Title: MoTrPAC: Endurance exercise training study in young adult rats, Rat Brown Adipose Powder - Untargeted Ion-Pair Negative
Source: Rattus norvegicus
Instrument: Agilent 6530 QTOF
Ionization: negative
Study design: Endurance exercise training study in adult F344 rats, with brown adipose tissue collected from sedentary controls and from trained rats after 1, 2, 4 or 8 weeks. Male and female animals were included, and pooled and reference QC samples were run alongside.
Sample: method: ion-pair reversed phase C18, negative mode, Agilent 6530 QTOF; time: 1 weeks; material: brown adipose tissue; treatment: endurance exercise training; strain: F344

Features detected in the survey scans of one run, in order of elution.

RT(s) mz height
133 536.209 4.8e3
133 405.106 3.9e3
133 683.265 3.8e3
133 633.279 3.7e3
133 639.298 3.6e3
133 733.244 3.1e3
133 651.250 2.9e3
133 589.319 2.9e3
133 399.099 2.9e3
133 689.284 2.8e3
133 454.216 2.6e3
133 783.220 2.5e3
133 739.264 2.4e3
133 250.952 2.4e3
133 586.185 2.3e3
133 620.120 2.2e3
133 614.197 2.1e3
133 644.210 2.1e3
133 765.271 2.0e3
134 436.243 7.7e3
134 354.084 4.0e3
134 418.147 3.0e3
134 500.169 2.9e3
134 492.240 2.9e3
134 583.299 2.7e3
134 665.303 2.5e3
134 513.228 2.4e3
134 524.266 2.4e3
134 473.061 2.4e3
134 601.268 2.3e3
134 380.093 2.2e3
134 457.182 2.2e3
134 701.230 2.2e3
134 638.192 2.1e3
134 507.159 2.0e3
134 671.324 1.9e3
134 398.061 1.9e3
134 451.079 1.9e3
135 304.103 5.4e3
135 467.046 2.6e3
135 408.214 2.5e3
135 451.162 2.4e3
135 715.282 2.4e3
135 523.052 2.0e3
135 469.138 2.0e3
135 511.103 2.0e3
136 481.134 3.5e3
136 371.083 2.6e3
136 325.041 2.4e3
136 326.988 2.1e3
137 256.095 2.5e3
138 528.069 4.1e3
138 610.076 2.8e3
138 476.965 2.5e3
138 394.961 2.2e3
138 545.020 2.2e3
138 646.022 2.1e3
138 562.992 2.0e3
138 540.107 2.0e3
139 534.086 6.3e3
139 556.973 4.2e3
139 506.022 3.0e3
139 638.976 3.0e3
139 539.008 2.9e3
139 143.992 2.7e3
139 710.050 2.4e3
139 482.983 2.3e3
139 582.007 2.1e3
140 376.098 7.7e3
140 546.041 5.4e3
140 616.090 3.0e3
140 385.946 2.3e3
140 564.015 2.1e3
141 529.176 6.3e3
141 605.159 5.7e3
141 676.232 5.1e3
141 446.066 4.6e3
141 535.109 4.2e3
141 699.117 3.6e3
141 625.129 2.9e3
141 611.178 2.5e3
141 681.144 2.5e3
141 629.152 2.3e3
141 394.072 2.2e3
141 424.142 2.2e3
141 619.111 2.2e3
141 312.069 2.0e3
141 476.076 2.0e3
141 389.056 2.0e3
142 453.193 3.7e3
142 547.150 3.6e3
142 303.943 3.2e3
142 776.208 3.0e3
142 499.068 3.0e3
142 625.199 2.6e3
142 453.084 2.2e3
142 701.112 2.2e3
142 616.217 2.1e3
142 637.082 2.0e3
142 467.049 2.0e3
143 594.230 9.7e3
143 310.150 7.3e3
143 277.084 6.5e3
143 570.142 5.0e3
143 760.368 4.9e3
143 606.183 4.4e3
143 748.415 4.0e3
143 543.127 3.8e3
143 517.139 3.6e3
143 753.328 3.4e3
143 682.253 3.4e3
143 606.274 3.3e3
143 847.283 3.1e3
143 534.215 2.8e3
143 610.199 2.8e3
143 696.204 2.7e3
143 677.251 2.6e3
143 759.353 2.4e3
143 402.159 2.4e3
143 435.241 2.4e3
143 303.044 2.3e3
143 601.355 2.3e3
143 838.349 2.3e3
143 456.122 2.2e3
143 271.006 2.2e3
143 841.261 2.1e3
143 620.218 2.1e3
143 248.024 2.0e3
144 665.303 9.0e3
144 612.202 9.0e3
144 454.216 8.8e3
144 671.322 8.7e3
144 215.065 8.5e3
144 595.338 8.4e3
144 607.291 8.3e3
144 136.108 8.3e3
144 536.218 7.9e3
144 423.083 7.8e3
144 742.396 7.4e3
144 683.275 7.4e3
144 588.114 7.0e3
144 600.249 6.7e3
144 524.265 6.6e3
144 371.188 6.5e3
144 736.377 6.4e3
144 270.005 6.0e3
144 689.296 5.5e3
144 465.146 5.3e3
144 754.348 5.3e3
144 100.934 5.1e3
144 618.222 4.8e3
144 765.278 4.5e3
144 435.037 4.2e3
144 677.342 4.2e3
144 594.134 4.1e3
144 836.351 3.9e3
144 818.379 3.8e3
144 824.400 3.8e3
144 538.216 3.5e3
144 288.180 3.4e3
144 605.287 3.3e3
144 599.142 3.3e3
144 771.298 3.2e3
144 179.056 3.2e3
144 759.258 3.1e3
144 770.190 3.0e3
144 659.284 3.0e3
144 895.472 3.0e3
144 613.311 2.9e3
144 907.426 2.9e3
144 889.452 2.8e3
144 747.211 2.8e3
144 918.355 2.8e3
144 295.204 2.7e3
144 842.371 2.7e3
144 467.141 2.6e3
144 714.246 2.6e3
144 441.257 2.6e3
144 748.321 2.5e3
144 729.240 2.5e3
144 542.238 2.5e3
144 439.052 2.5e3
144 723.220 2.5e3
144 539.127 2.3e3
144 381.138 2.3e3
144 299.138 2.2e3
144 830.331 2.2e3
144 758.360 2.2e3
144 688.281 2.1e3
144 582.179 2.1e3
144 687.288 2.1e3
144 445.194 2.1e3
144 432.031 2.1e3
144 762.367 2.1e3
144 913.445 2.0e3
144 788.161 2.0e3
144 812.360 2.0e3
144 594.335 1.9e3
145 396.139 8.3e3
145 132.924 8.1e3
